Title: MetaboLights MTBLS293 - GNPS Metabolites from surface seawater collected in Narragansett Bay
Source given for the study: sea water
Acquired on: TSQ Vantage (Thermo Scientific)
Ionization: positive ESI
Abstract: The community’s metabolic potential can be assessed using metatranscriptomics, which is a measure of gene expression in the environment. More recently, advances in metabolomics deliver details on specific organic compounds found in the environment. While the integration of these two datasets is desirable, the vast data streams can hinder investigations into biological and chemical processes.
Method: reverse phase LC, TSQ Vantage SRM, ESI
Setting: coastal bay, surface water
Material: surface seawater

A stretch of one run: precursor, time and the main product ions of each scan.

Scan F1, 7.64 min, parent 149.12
* 56.97(2.1)
* 72.91(47.9)
* 80.69(2.9)
* 90.92(3.6)
* 93.00(2.4)
* 103.96(13.6)
* 104.76(7.9)
* 108.00(3.0)
* 117.13(23.8)
* 121.06(5.1)
* 128.23(27.3)
* 130.97(34.2)
* 131.95(4.0)
* 137.33(22.0)
* 148.94(100.0)

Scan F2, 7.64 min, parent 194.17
* 57.80(5.3)
* 99.80(4.4)
* 133.13(4.1)
* 134.96(30.9)
* 138.10(5.3)
* 150.92(4.1)
* 151.90(13.3)
* 152.88(100.0)
* 165.96(8.5)
* 171.02(8.3)
* 176.06(4.6)
* 177.02(4.2)
* 194.14(12.4)

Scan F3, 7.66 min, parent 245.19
* 85.95(100.0)
* 87.00(74.1)
* 132.06(11.1)
* 133.07(4.8)
* 199.17(6.5)
* 200.12(33.9)
* 201.24(6.3)
* 205.03(8.1)
* 210.94(4.2)
* 228.07(26.3)
* 228.98(13.0)

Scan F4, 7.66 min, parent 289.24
* 107.04(8.7)
* 128.99(8.0)
* 145.03(19.0)
* 156.04(18.6)
* 161.08(3.4)
* 163.81(5.6)
* 174.78(4.6)
* 198.81(37.3)
* 199.91(54.7)
* 203.36(10.1)
* 207.16(14.1)
* 211.28(6.6)
* 217.17(26.0)
* 218.12(8.5)
* 229.09(10.0)
* 233.39(16.0)
* 236.09(27.4)
* 242.77(7.9)
* 244.12(5.7)
* 247.53(36.3)
* 248.03(37.8)
* 259.07(19.4)
* 261.20(5.3)
* 265.14(4.9)
* 270.64(17.2)
* 271.17(100.0)
* 272.16(55.5)
* 279.85(50.7)
* 288.95(10.8)

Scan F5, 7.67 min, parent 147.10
* 96.93(7.7)
* 105.80(14.6)
* 114.87(100.0)
* 116.87(4.6)
* 119.20(3.1)
* 126.47(43.6)
* 128.91(11.5)
* 129.96(8.9)
* 134.86(3.0)
* 135.61(9.7)
* 137.36(3.2)
* 138.05(21.2)
* 139.08(3.5)
* 143.78(3.4)
* 147.07(15.9)

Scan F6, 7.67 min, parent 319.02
* 148.05(7.8)
* 200.94(47.5)
* 205.03(17.5)
* 207.05(6.6)
* 232.60(44.8)
* 246.30(23.5)
* 258.81(19.2)
* 261.41(20.5)
* 262.91(14.6)
* 273.12(33.9)
* 277.15(16.1)
* 277.96(61.4)
* 280.81(24.0)
* 281.82(21.5)
* 283.30(39.6)
* 290.96(9.3)
* 295.92(14.0)
* 300.27(100.0)
* 301.22(42.0)
* 307.59(25.7)
* 310.19(23.4)
* 319.20(10.5)

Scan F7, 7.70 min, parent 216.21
* 140.91(3.6)
* 143.81(5.3)
* 153.19(7.5)
* 166.17(6.3)
* 169.96(13.7)
* 171.00(19.9)
* 173.26(12.4)
* 173.79(3.9)
* 174.86(100.0)
* 189.03(3.4)
* 192.74(3.5)
* 197.96(80.2)
* 199.00(48.0)
* 203.99(4.9)
* 216.11(26.9)

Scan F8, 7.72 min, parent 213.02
* 80.97(4.5)
* 87.97(16.1)
* 95.07(4.5)
* 100.08(3.6)
* 131.11(4.4)
* 135.12(3.7)
* 143.16(3.9)
* 163.21(10.6)
* 166.77(100.0)
* 170.20(11.0)
* 170.80(3.1)
* 171.94(21.1)
* 177.08(11.5)
* 181.25(3.6)
* 183.05(5.7)
* 186.19(4.6)
* 192.57(7.9)
* 193.93(9.9)
* 195.02(77.0)
* 195.97(4.3)
* 200.93(8.8)
* 213.16(18.3)

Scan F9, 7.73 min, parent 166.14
* 107.00(3.1)
* 115.97(4.4)
* 119.93(100.0)
* 124.01(16.4)
* 124.82(7.4)
* 137.98(6.7)
* 145.13(6.2)
* 148.07(6.0)
* 149.03(63.4)
* 166.15(19.0)

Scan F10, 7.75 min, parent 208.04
* 118.14(4.0)
* 126.12(6.4)
* 135.01(3.7)
* 138.10(5.4)
* 149.06(34.3)
* 151.91(8.4)
* 162.08(5.9)
* 166.40(4.4)
* 166.98(100.0)
* 170.25(4.0)
* 180.13(15.7)
* 184.91(17.3)
* 190.21(14.2)
* 191.01(10.6)
* 195.94(3.5)
* 198.99(4.0)

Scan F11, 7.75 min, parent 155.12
* 72.95(55.3)
* 95.05(13.5)
* 96.22(2.2)
* 97.08(4.2)
* 99.03(6.5)
* 109.02(25.9)
* 111.04(4.5)
* 112.01(5.6)
* 113.09(2.5)
* 113.85(26.5)
* 118.98(2.1)
* 124.91(4.2)
* 127.10(10.2)
* 134.19(9.1)
* 136.98(67.2)
* 138.10(3.9)
* 143.30(7.7)
* 145.98(8.1)
* 155.03(100.0)

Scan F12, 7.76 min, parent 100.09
* 55.82(19.2)
* 58.92(86.6)
* 70.89(45.8)
* 72.02(28.5)
* 73.04(9.9)
* 78.85(29.7)
* 82.04(9.1)
* 82.82(100.0)
* 87.56(51.4)
* 96.80(6.2)

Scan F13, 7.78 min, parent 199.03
* 66.84(7.9)
* 68.92(22.6)
* 70.98(6.5)
* 71.88(10.9)
* 78.92(10.6)
* 80.91(25.1)
* 81.94(5.2)
* 82.93(49.9)
* 84.03(4.7)
* 84.89(6.5)
* 85.94(13.1)
* 92.99(31.0)
* 94.92(25.8)
* 96.93(60.5)
* 97.98(8.7)
* 100.06(16.9)
* 107.00(28.5)
* 109.11(5.0)
* 111.03(24.4)
* 114.03(17.1)
* 121.02(33.5)
* 122.98(6.3)
* 125.01(12.4)
* 128.00(15.4)
* 135.04(8.1)
* 141.96(7.7)
* 156.15(7.6)
* 156.92(5.0)
* 157.95(65.0)
* 161.03(10.5)
* 162.99(16.1)
* 180.16(8.8)
* 181.00(16.4)
* 189.49(31.9)
* 190.11(16.9)
* 199.13(100.0)

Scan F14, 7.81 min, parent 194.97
* 57.92(4.6)
* 88.93(5.1)
* 133.01(4.3)
* 135.04(12.6)
* 135.91(3.7)
* 138.02(5.2)
* 149.01(5.4)
* 153.09(3.7)
* 153.88(100.0)
* 167.08(3.9)
* 176.12(3.5)
* 176.99(10.5)
* 195.06(5.3)

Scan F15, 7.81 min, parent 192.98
* 116.99(4.3)
* 118.94(10.3)
* 147.04(7.6)
* 150.89(4.4)
* 151.87(100.0)
* 165.01(4.4)
* 174.08(21.3)
* 175.06(19.8)
* 176.03(4.2)
* 193.20(3.7)

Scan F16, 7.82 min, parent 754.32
* 259.12(11.5)
* 293.11(15.5)
* 327.22(17.0)
* 338.70(31.5)
* 378.28(12.2)
* 397.05(13.8)
* 409.98(77.9)
* 426.27(100.0)
* 510.28(34.5)
* 515.00(35.5)
* 524.25(8.9)
* 563.24(68.6)
* 588.80(94.8)
* 589.58(22.4)
* 599.12(29.2)
* 611.41(76.3)
* 637.49(68.4)
* 646.07(25.0)
* 680.42(30.5)
* 681.55(22.2)
* 684.12(48.2)
* 694.49(32.2)
* 710.33(7.6)
* 714.92(71.0)
* 716.79(34.0)
* 722.20(21.8)
* 723.45(11.4)
* 735.18(94.1)
* 736.05(18.8)
* 737.33(4.9)

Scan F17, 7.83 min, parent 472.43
* 199.19(10.8)
* 203.00(3.4)
* 260.30(12.5)
* 294.46(13.6)
* 295.33(4.2)
* 357.11(10.8)
* 371.80(32.2)
* 374.86(11.8)
* 377.23(17.3)
* 384.31(8.9)
* 389.92(3.2)
* 390.97(21.9)
* 396.41(34.1)
* 399.01(35.3)
* 399.83(3.2)
* 416.36(10.1)
* 419.51(38.9)
* 422.87(22.6)
* 426.96(100.0)
* 427.95(31.6)
* 436.91(10.8)
* 441.31(8.1)
* 442.14(36.2)
* 444.58(11.8)
* 447.59(15.7)
* 449.30(5.0)
* 454.07(99.6)
* 455.23(97.9)
* 457.04(8.4)
* 460.41(11.1)
* 462.58(53.1)
* 463.82(35.2)
* 467.18(32.7)

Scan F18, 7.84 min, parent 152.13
* 89.15(3.0)
* 90.01(3.0)
* 107.04(8.0)
* 107.90(45.5)
* 109.93(17.7)
* 110.95(46.3)
* 112.11(5.3)
* 119.99(4.7)
* 124.14(12.8)
* 125.13(4.9)
* 126.05(4.6)
* 130.91(36.5)
* 131.43(100.0)
* 133.97(14.7)
* 135.02(67.2)
* 139.23(4.3)
* 139.77(41.0)
* 140.43(30.9)
* 151.95(41.8)

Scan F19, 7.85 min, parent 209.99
* 121.45(4.0)
* 126.00(3.6)
* 126.99(3.2)
* 135.21(3.5)
* 138.14(9.0)
* 139.18(4.9)
* 144.86(3.0)
* 146.83(3.7)
* 149.96(9.5)
* 152.04(5.4)
* 154.05(32.2)
* 159.03(3.7)
* 169.02(54.2)
* 173.69(7.0)
* 181.16(8.9)
* 182.23(18.2)
* 183.40(22.1)
* 188.67(19.6)
* 189.62(5.4)
* 191.27(7.1)
* 192.13(18.8)
* 193.12(100.0)
* 193.99(34.0)
* 195.20(4.2)
* 201.08(5.0)
* 210.12(51.8)

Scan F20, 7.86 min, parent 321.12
* 119.03(3.5)
* 149.04(17.4)
* 156.11(17.0)
* 184.67(3.4)
* 217.20(5.7)
* 231.93(5.6)
* 237.76(5.6)
* 239.09(5.1)
* 254.82(4.0)
* 261.07(93.5)
* 275.10(36.7)
* 279.02(7.4)
* 279.89(9.4)
* 285.00(65.7)
* 303.17(100.0)
* 311.56(7.9)
* 312.22(29.1)

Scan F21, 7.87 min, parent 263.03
* 116.04(3.0)
* 216.93(100.0)
* 234.76(12.8)
* 244.93(14.0)

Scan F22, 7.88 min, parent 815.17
* 251.83(2.9)
* 457.37(11.4)
* 579.42(3.1)
* 652.08(3.8)
* 655.53(16.3)
* 666.36(7.6)
* 686.25(12.6)
* 706.30(47.1)
* 710.37(15.9)
* 725.46(25.3)
* 778.74(15.9)
* 798.55(7.2)
* 815.12(100.0)

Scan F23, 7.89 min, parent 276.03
* 115.92(4.9)
* 142.16(12.6)
* 159.32(4.5)
* 161.00(4.5)
* 178.84(10.4)
* 181.91(5.4)
* 185.03(9.3)
* 195.31(7.2)
* 196.04(3.7)
* 197.23(14.3)
* 198.22(13.1)
* 202.23(7.8)
* 207.26(8.5)
* 213.20(18.5)
* 216.31(8.0)
* 217.28(4.1)
* 229.81(4.9)
* 232.04(3.2)
* 233.09(12.9)
* 234.06(14.8)
* 234.89(100.0)
* 235.95(4.5)
* 241.18(18.1)
* 252.31(14.6)
* 255.62(10.9)
* 257.99(41.3)
* 259.07(13.6)
* 267.07(23.6)
* 276.00(66.5)

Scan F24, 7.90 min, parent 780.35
* 323.25(14.5)
* 518.26(17.9)
* 537.71(3.9)
* 546.00(11.1)
* 564.19(100.0)
* 590.36(7.7)
* 594.03(9.0)
* 608.88(6.7)
* 633.32(16.3)
* 634.03(10.7)
* 642.44(6.9)
* 674.91(21.9)
* 718.11(28.0)
* 745.08(9.5)
* 747.89(20.1)
* 762.10(58.9)
* 762.63(23.2)

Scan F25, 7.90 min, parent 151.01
* 88.88(11.8)
* 107.11(4.0)
* 109.87(8.9)
* 129.42(13.9)
* 130.10(100.0)
* 132.99(7.0)
* 138.20(3.6)
* 138.77(23.1)
* 139.48(3.7)

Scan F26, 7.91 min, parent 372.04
* 110.99(12.4)
* 129.02(25.9)
* 146.95(54.0)
* 148.05(13.9)
* 217.12(11.9)
* 222.79(9.2)
* 225.12(8.5)
* 241.08(23.9)
* 249.03(7.8)
* 259.03(61.7)
* 259.94(64.1)
* 267.25(8.5)
* 270.28(7.4)
* 272.45(20.3)
* 273.27(20.7)
* 283.45(28.2)
* 293.20(9.0)
* 299.42(7.8)
* 306.16(33.2)
* 324.74(10.5)
* 325.97(26.0)
* 331.12(54.6)
* 335.49(12.7)
* 336.06(12.2)
* 336.91(10.7)
* 340.17(22.9)
* 342.03(18.4)
* 344.03(13.2)
* 348.62(42.9)
* 353.14(38.8)
* 354.05(54.7)
* 354.86(5.7)
* 359.91(18.7)
* 360.78(12.4)
* 363.85(60.5)
* 365.71(100.0)

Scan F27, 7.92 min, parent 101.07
* 54.82(6.2)
* 58.10(3.0)
* 58.90(35.7)
* 59.89(100.0)
* 72.88(6.2)
* 73.99(4.7)
* 82.91(17.5)
* 101.10(6.1)

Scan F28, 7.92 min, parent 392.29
* 148.94(100.0)
* 149.95(73.1)
* 166.92(36.5)
* 167.96(13.0)
* 260.71(7.6)
* 261.59(11.6)
* 278.92(19.6)
* 279.97(37.3)
* 347.26(8.0)
* 369.40(3.2)
* 382.89(7.1)

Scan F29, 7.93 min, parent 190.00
* 76.85(4.6)
* 83.17(4.4)
* 89.75(3.5)
* 101.00(4.2)
* 124.74(6.6)
* 127.12(4.6)
* 128.85(6.1)
* 144.13(16.1)
* 144.93(13.8)
* 146.00(3.6)
* 147.28(9.2)
* 147.92(19.6)
* 149.05(100.0)
* 155.06(8.0)
* 157.89(7.4)
* 160.14(28.2)
* 163.31(5.5)
* 166.08(9.3)
* 166.95(11.3)
* 168.78(24.0)
* 169.44(31.8)
* 170.22(3.0)
* 172.10(52.1)
* 172.90(73.5)
* 178.10(29.5)
* 180.97(52.9)
* 182.91(4.6)
* 190.07(28.1)

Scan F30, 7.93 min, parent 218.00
* 82.88(7.0)
* 88.03(8.0)
* 91.03(3.5)
* 97.07(9.9)
* 98.88(10.9)
* 128.10(8.1)
* 128.66(13.0)
* 130.89(7.7)
* 133.03(3.4)
* 135.83(5.2)
* 137.20(3.5)
* 143.12(22.3)
* 154.94(15.7)
* 156.09(3.6)
* 161.73(5.4)
* 170.89(12.6)
* 171.81(28.9)
* 173.09(25.8)
* 175.10(8.7)
* 176.09(23.6)
* 176.95(97.7)
* 183.11(65.2)
* 187.50(9.3)
* 188.16(3.4)
* 196.90(9.3)
* 199.19(59.5)
* 199.78(5.9)
* 200.38(9.3)
* 201.03(100.0)
* 206.11(23.8)
* 217.87(3.6)
